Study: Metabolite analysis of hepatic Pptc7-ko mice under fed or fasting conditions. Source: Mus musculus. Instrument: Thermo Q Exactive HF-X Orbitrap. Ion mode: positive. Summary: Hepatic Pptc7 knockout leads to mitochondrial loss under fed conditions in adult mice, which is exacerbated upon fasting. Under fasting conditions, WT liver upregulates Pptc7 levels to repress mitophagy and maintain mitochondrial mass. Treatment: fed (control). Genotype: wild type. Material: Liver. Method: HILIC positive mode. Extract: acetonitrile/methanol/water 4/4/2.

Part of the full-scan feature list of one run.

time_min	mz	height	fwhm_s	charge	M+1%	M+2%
23.33	148.0502	3.2e5	13	-	-	-
23.34	256.2628	4.2e5	45	-	-	-
23.34	127.0389	2.9e5	9	-	-	-
23.35	165.0768	2.5e6	19	-	-	-
23.35	97.0764	9.9e5	2	-	-	-
23.35	124.1126	7.5e5	18	-	-	-
23.35	150.1023	6.0e5	17	-	-	-
23.35	106.0402	5.4e5	10	-	-	-
23.35	164.1181	4.2e5	11	-	-	-
23.35	176.0929	3.3e5	4	-	-	-
23.36	123.4143	7.2e5	7	-	-	-
23.36	83.0500	6.4e5	10	-	-	-
23.38	109.0398	4.0e5	17	-	-	-
23.39	83.0500	6.9e5	3	-	-	-
23.40	123.0557	1.2e6	17	-	-	-
23.40	116.0709	3.0e5	66	-	-	-
23.41	122.9902	1.7e6	4	-	-	-
23.41	123.1699	5.6e5	5	-	-	-
23.41	219.1348	4.4e5	22	-	-	-
23.42	150.0660	1.0e6	20	-	-	-
23.42	83.0370	4.9e5	42	-	-	-
23.43	96.0686	9.3e5	4	-	-	-
23.44	124.1592	5.7e5	5	-	-	-
23.44	123.1506	4.3e5	6	-	-	-
23.45	124.0141	6.5e5	5	-	-	-
23.45	141.0611	5.5e5	18	-	-	-
23.45	123.0075	5.0e5	8	-	-	-
23.46	97.0764	1.1e6	4	-	-	-
23.46	147.0661	3.6e5	5	-	-	-
23.47	83.0565	3.5e6	7	-	-	-
23.47	121.1012	3.0e5	8	-	-	-
23.48	82.0044	4.2e5	8	-	-	-
23.51	87.0444	4.5e5	22	-	-	-
23.53	83.0500	8.6e5	8	-	-	-
23.53	165.0908	2.8e5	53	-	-	-
23.57	95.0859	8.9e5	30	-	-	-
23.58	126.0936	8.1e5	6	-	-	-
23.59	98.0478	3.7e6	6	-	-	-
23.60	83.0608	2.9e6	10	-	-	-
23.60	97.0764	1.9e6	2	-	-	-
23.60	82.0487	1.5e6	7	-	-	-
23.60	122.0712	1.4e6	4	-	-	-
23.60	96.0686	1.2e6	3	-	-	-
23.60	109.0763	6.9e5	4	-	-	-
23.60	160.0742	6.1e5	3	-	-	-
23.60	173.0819	3.9e5	8	-	-	-
23.61	73.0653	4.7e5	37	-	-	-
23.61	91.0546	4.3e5	31	-	-	-
23.62	123.4142	8.3e5	7	-	-	-
23.62	83.0500	8.3e5	29	-	-	-
23.62	122.7457	7.9e5	6	-	-	-
23.62	85.0482	3.7e5	45	-	-	-
23.64	100.0634	3.3e6	3	-	-	-
23.64	124.4261	9.2e5	11	-	-	-
23.64	123.7493	8.5e5	8	-	-	-
23.65	123.1169	3.4e5	15	-	-	-
23.66	126.0936	9.9e5	4	-	-	-
23.66	124.0140	3.9e5	2	-	-	-
23.66	255.2312	2.8e5	48	-	-	-
23.68	93.0451	2.5e6	36	-	-	-
23.68	96.0686	1.7e6	2	-	-	-
23.68	97.0764	1.2e6	3	-	-	-
23.68	122.0712	9.8e5	4	-	-	-
23.68	121.0634	9.3e5	8	-	-	-
23.68	175.0976	6.0e5	4	-	-	-
23.68	148.0742	3.1e5	18	-	-	-
23.69	79.0547	2.9e5	4	-	-	-
23.71	100.0827	4.7e5	22	-	-	-
23.72	124.1767	2.5e6	3	-	-	-
23.72	82.1012	7.5e5	6	-	-	-
23.72	161.2142	2.9e5	17	-	-	-
23.75	100.0396	2.4e6	21	-	-	-
23.77	97.0763	1.8e6	2	-	-	-
23.77	96.0686	1.2e6	3	-	-	-
23.77	106.0402	8.8e5	4	-	-	-
23.77	126.0937	7.7e5	10	-	-	-
23.77	80.0374	7.4e5	5	-	-	-
23.77	69.0453	6.3e5	3	-	-	-
23.77	147.0661	5.0e5	9	-	-	-
23.77	200.0925	4.9e5	3	-	-	-
23.78	123.0075	2.8e5	6	-	-	-
23.79	123.7488	7.6e5	3	-	-	-
23.79	124.4261	7.5e5	8	-	-	-
23.79	122.7455	6.8e5	4	-	-	-
23.79	123.4141	6.5e5	8	-	-	-
23.79	141.0909	2.8e5	18	-	-	-
23.86	124.0144	4.0e5	10	-	-	-
23.86	123.0073	3.7e5	2	-	-	-
23.88	83.0608	2.8e6	3	-	-	-
23.89	97.0764	1.2e6	2	-	-	-
23.89	123.0556	7.5e5	10	-	-	-
23.94	126.0936	8.5e5	4	-	-	-
23.95	123.1041	3.7e5	12	-	-	-
23.96	100.0396	2.6e6	12	-	-	-
23.96	68.0330	4.7e5	6	-	-	-
23.96	136.0502	2.8e5	23	-	-	-
23.97	123.0555	7.4e5	5	-	-	-
23.97	82.1012	7.0e5	6	-	-	-
23.97	80.0374	5.8e5	5	-	-	-
24.00	97.0652	3.4e5	32	-	-	-
24.01	101.0600	6.9e5	51	-	-	-
24.01	124.1122	3.5e5	12	-	-	-
24.04	125.0840	3.3e6	3	-	-	-
24.04	123.9984	1.0e6	3	-	-	-
24.04	122.9920	1.0e6	5	-	-	-
24.04	99.0750	3.1e5	2	-	-	-
24.05	95.0608	2.3e6	3	-	-	-
24.05	122.0713	1.9e6	3	-	-	-
24.05	97.0764	1.6e6	2	-	-	-
24.05	96.0686	1.3e6	3	-	-	-
24.05	106.0403	9.5e5	3	-	-	-
24.05	175.0975	7.9e5	4	-	-	-
24.05	160.0742	7.8e5	9	-	-	-
24.05	148.0742	4.1e5	15	-	-	-
24.05	111.0918	3.9e5	3	-	-	-
24.07	83.0499	9.0e5	2	-	-	-
24.08	126.0936	7.6e5	5	-	-	-
24.11	100.0760	4.7e5	95	-	-	-
24.11	123.1168	3.8e5	21	-	-	-
24.15	126.0936	7.6e5	4	-	-	-
24.16	83.0608	3.0e6	5	-	-	-
24.17	93.0451	3.0e6	43	-	-	-
24.17	100.0396	2.8e6	34	-	-	-
24.17	84.0561	1.8e6	8	-	-	-
24.17	95.0563	1.0e6	9	-	-	-
24.17	79.0421	5.6e5	3	-	-	-
24.17	133.0587	4.0e5	23	-	-	-
24.19	125.0841	3.5e6	10	-	-	-
24.19	123.1679	2.0e6	13	-	-	-
24.19	97.0764	1.2e6	6	-	-	-
24.19	200.0927	5.4e5	6	-	-	-
24.19	173.0819	4.4e5	8	-	-	-
24.20	123.0556	7.0e5	21	-	-	-
24.21	106.0402	7.1e5	4	-	-	-
24.22	83.0608	3.7e6	11	-	-	-
24.22	175.0975	7.6e5	7	-	-	-
24.23	83.0500	8.2e5	14	-	-	-
24.24	122.9922	1.2e6	2	-	-	-
24.28	148.0866	1.1e6	3	-	-	-
24.28	126.0937	7.4e5	9	-	-	-
24.29	107.0495	3.2e5	31	-	-	-
24.30	80.0374	8.4e5	19	-	-	-
24.30	283.2625	3.2e5	11	-	-	-
24.32	84.0561	1.6e6	18	-	-	-
24.34	123.4153	4.0e5	4	-	-	-
24.35	97.0764	9.5e5	3	-	-	-
24.40	124.1767	2.2e6	3	-	-	-
24.40	126.0937	8.6e5	9	-	-	-
24.40	199.1688	2.9e5	61	-	-	-
24.43	124.4274	3.2e5	3	-	-	-
24.44	83.0608	2.6e6	6	-	-	-
24.44	148.0866	1.0e6	3	-	-	-
24.44	96.0686	7.8e5	4	-	-	-
24.44	175.0976	7.6e5	2	-	-	-
24.44	188.0927	4.0e5	7	-	-	-
24.45	124.4258	7.4e5	9	-	-	-
24.47	86.0604	8.5e5	101	-	-	-
24.47	123.0554	7.6e5	9	-	-	-
24.50	83.0500	9.9e5	22	-	-	-
24.50	126.0936	6.3e5	3	-	-	-
24.52	83.0608	2.4e6	5	1	7	-
24.52	80.0374	9.0e5	11	-	-	-
24.52	123.7488	7.6e5	5	-	-	-
24.53	84.0560	1.4e6	6	-	-	-
24.55	123.1043	3.2e5	6	-	-	-
24.55	123.0554	5.4e5	15	-	-	-
24.57	83.0608	2.6e6	6	-	-	-
24.57	80.0374	9.2e5	22	-	-	-
24.57	96.0686	8.1e5	6	-	-	-
24.57	122.0711	7.2e5	6	-	-	-
24.57	148.0865	7.1e5	6	-	-	-
24.57	97.0764	7.1e5	6	-	-	-
24.57	173.0818	2.8e5	5	-	-	-
24.58	126.0936	7.1e5	5	-	-	-
24.62	124.1767	3.5e6	3	-	-	-
24.62	122.9894	2.7e6	3	-	-	-
24.62	123.9960	2.5e6	3	-	-	-
24.62	96.0686	1.3e6	3	-	-	-
24.62	97.0763	1.1e6	3	-	-	-
24.62	82.1013	1.0e6	3	-	-	-
24.62	123.9989	8.8e5	5	-	-	-
24.62	148.0865	7.9e5	6	-	-	-
24.62	82.0041	6.7e5	3	-	-	-
24.62	82.0056	3.0e5	17	-	-	-
24.63	122.9923	1.1e6	3	-	-	-
24.68	159.0662	6.3e5	3	-	-	-
24.68	119.0604	5.0e5	3	-	-	-
24.68	173.0820	4.6e5	2	-	-	-
24.68	136.0756	3.0e5	5	-	-	-
24.69	84.0561	1.5e6	5	-	-	-
24.70	126.0937	8.3e5	6	-	-	-
24.70	123.1044	4.6e5	9	-	-	-
24.71	122.7455	8.7e5	5	-	-	-
24.71	123.4144	8.6e5	9	-	-	-
24.71	133.0586	3.4e5	6	-	-	-
24.73	83.0608	2.8e6	9	-	-	-
24.73	122.0712	1.0e6	3	-	-	-
24.73	84.0561	1.3e6	5	-	-	-
24.73	126.0937	7.4e5	11	-	-	-
24.73	123.0075	6.2e5	5	-	-	-
24.73	124.0142	4.8e5	5	-	-	-
24.73	148.0742	3.5e5	22	-	-	-
24.74	127.0754	3.9e5	6	-	-	-
24.74	124.1590	3.1e5	6	-	-	-
24.75	123.0554	5.8e5	16	-	-	-
24.81	124.0509	5.9e5	10	-	-	-
24.82	111.0917	3.3e5	5	-	-	-
24.84	97.0764	1.3e6	5	-	-	-
24.85	83.0608	2.8e6	7	-	-	-
24.87	122.9922	1.6e6	5	-	-	-
24.87	82.0056	4.6e5	4	-	-	-
24.87	97.0652	2.8e5	7	-	-	-
24.89	124.0617	2.8e5	3	-	-	-
24.95	96.0686	1.0e6	3	-	-	-
